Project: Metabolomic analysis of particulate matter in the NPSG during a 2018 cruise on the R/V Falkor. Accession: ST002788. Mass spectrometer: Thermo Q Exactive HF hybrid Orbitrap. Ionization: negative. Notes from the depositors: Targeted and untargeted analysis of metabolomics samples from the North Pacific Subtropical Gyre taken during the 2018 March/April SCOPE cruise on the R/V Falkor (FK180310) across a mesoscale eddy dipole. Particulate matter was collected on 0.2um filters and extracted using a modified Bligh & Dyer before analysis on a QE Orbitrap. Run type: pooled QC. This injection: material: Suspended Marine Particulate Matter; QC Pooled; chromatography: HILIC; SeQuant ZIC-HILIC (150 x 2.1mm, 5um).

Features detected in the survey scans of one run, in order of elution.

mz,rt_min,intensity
256.947,17.06,2.1e5
60.957,17.06,1.9e5
140.046,17.06,1.3e5
85.028,17.06,7.5e4
61.027,17.07,2.7e5
61.008,17.09,1.8e5
134.960,17.09,1.2e5
150.958,17.09,1.1e5
119.060,17.09,9.3e4
283.264,17.10,1.6e5
155.999,17.10,1.4e5
136.939,17.10,1.3e5
118.040,17.14,5.4e5
61.009,17.14,1.9e5
190.974,17.15,5.0e5
149.962,17.18,9.7e4
66.009,17.21,4.2e5
120.019,17.23,1.2e5
348.870,17.23,8.4e4
560.876,17.24,1.0e5
101.023,17.24,9.8e4
161.082,17.24,8.9e4
61.017,17.26,4.7e5
220.944,17.27,1.8e5
60.976,17.27,1.6e5
61.005,17.27,1.2e5
60.974,17.29,2.1e5
80.964,17.30,3.5e5
185.082,17.30,1.1e5
96.911,17.30,8.0e4
133.051,17.32,4.2e5
171.067,17.32,4.2e5
175.062,17.32,4.2e5
146.035,17.32,2.1e5
216.089,17.32,1.5e5
60.977,17.32,1.2e5
200.094,17.32,1.0e5
99.044,17.32,1.0e5
158.008,17.32,9.7e4
135.055,17.33,1.4e5
129.091,17.33,1.2e5
206.952,17.37,2.5e5
164.046,17.37,1.9e5
116.024,17.37,1.8e5
95.979,17.38,1.1e5
110.035,17.40,4.7e5
125.035,17.40,3.9e5
99.019,17.40,3.2e5
94.004,17.40,2.7e5
96.008,17.40,2.4e5
173.082,17.40,2.4e5
172.062,17.40,2.3e5
69.008,17.40,2.2e5
67.029,17.40,2.1e5
201.078,17.40,2.1e5
100.039,17.40,2.0e5
152.046,17.40,1.7e5
123.019,17.40,1.7e5
157.015,17.40,1.6e5
108.056,17.40,1.5e5
104.024,17.40,1.3e5
127.050,17.40,1.1e5
151.050,17.40,1.0e5
135.030,17.40,8.1e4
60.870,17.41,5.6e5
134.960,17.44,1.1e5
213.073,17.44,8.9e4
133.984,17.46,4.8e5
60.870,17.46,4.8e5
150.030,17.46,1.8e5
61.009,17.46,1.6e5
120.019,17.46,1.2e5
191.093,17.46,1.1e5
249.970,17.47,1.3e5
283.264,17.49,1.8e5
101.023,17.50,1.1e5
560.876,17.52,1.0e5
135.982,17.53,9.8e4
215.074,17.53,7.3e4
227.305,17.55,2.0e5
157.051,17.56,4.4e5
61.027,17.56,2.7e5
191.975,17.56,2.2e5
119.024,17.56,2.0e5
216.089,17.56,1.5e5
89.013,17.56,1.3e5
135.944,17.58,2.2e5
230.967,17.58,7.3e4
61.005,17.60,9.7e4
98.966,17.61,9.3e4
105.935,17.61,8.9e4
101.034,17.61,8.4e4
121.028,17.63,1.3e5
150.958,17.63,1.0e5
173.104,17.64,2.1e5
129.091,17.64,1.1e5
69.008,17.66,1.7e5
60.975,17.66,1.6e5
84.019,17.66,1.1e5
161.082,17.66,1.0e5
90.009,17.67,4.0e5
171.067,17.67,4.0e5
118.040,17.67,3.9e5
192.972,17.67,2.3e5
135.055,17.67,1.6e5
96.056,17.67,1.4e5
203.093,17.67,1.1e5
152.046,17.69,2.4e5
205.072,17.69,1.9e5
190.073,17.69,1.5e5
78.918,17.69,1.3e5
108.056,17.69,1.2e5
101.023,17.69,1.1e5
94.004,17.69,1.0e5
156.942,17.70,1.4e5
201.077,17.70,1.3e5
158.008,17.70,7.8e4
161.046,17.72,2.8e5
172.976,17.72,2.3e5
123.019,17.72,1.2e5
137.940,17.72,1.1e5
346.872,17.72,1.1e5
225.089,17.72,1.0e5
166.054,17.73,8.3e4
94.029,17.75,1.2e5
140.046,17.76,1.9e5
113.035,17.76,1.8e5
61.027,17.78,2.7e5
135.982,17.78,9.9e4
134.960,17.79,1.1e5
164.046,17.81,2.2e5
60.957,17.81,2.0e5
166.061,17.81,1.6e5
60.974,17.82,1.5e5
138.030,17.84,1.2e5
191.057,17.84,1.2e5
165.077,17.84,9.7e4
188.057,17.84,8.6e4
60.979,17.86,1.3e5
205.072,17.89,9.1e4
61.010,17.90,1.4e5
61.017,17.92,4.6e5
121.028,17.92,1.2e5
137.940,17.92,1.1e5
155.999,17.93,1.3e5
96.976,17.93,1.1e5
78.918,17.95,1.4e5
104.024,17.95,1.0e5
99.044,17.95,8.5e4
115.039,17.99,1.5e5
227.302,18.01,2.1e5
95.979,18.01,1.2e5
60.869,18.03,4.6e5
171.138,18.03,8.5e4
105.045,18.04,5.6e5
95.024,18.04,5.3e5
110.035,18.04,4.9e5
159.067,18.04,4.4e5
107.043,18.04,4.3e5
124.051,18.04,3.9e5
133.051,18.04,3.8e5
121.040,18.04,3.7e5
111.055,18.04,3.6e5
162.066,18.04,3.0e5
149.046,18.04,2.9e5
186.078,18.04,2.6e5
147.067,18.04,2.5e5
119.024,18.04,2.1e5
161.046,18.04,2.0e5
96.056,18.04,1.9e5
116.024,18.04,1.9e5
146.071,18.04,1.9e5
135.055,18.04,1.7e5
150.030,18.04,1.6e5
96.008,18.04,1.5e5
178.062,18.04,1.2e5
171.067,18.06,4.5e5
152.046,18.06,2.0e5
173.082,18.06,2.0e5
346.872,18.06,1.2e5
140.965,18.07,3.2e5
213.073,18.07,1.2e5
89.023,18.09,9.1e4
61.017,18.10,2.6e5
84.008,18.10,1.3e5
101.034,18.10,1.2e5
85.028,18.12,1.1e5
173.046,18.13,2.6e5
172.062,18.13,2.2e5
216.089,18.13,1.8e5
205.072,18.13,1.7e5
94.029,18.13,1.3e5
61.004,18.13,1.2e5
175.062,18.15,3.7e5
125.035,18.15,2.7e5
198.078,18.15,2.0e5
139.050,18.15,2.0e5
161.082,18.15,1.5e5
98.035,18.15,1.5e5
123.019,18.15,1.5e5
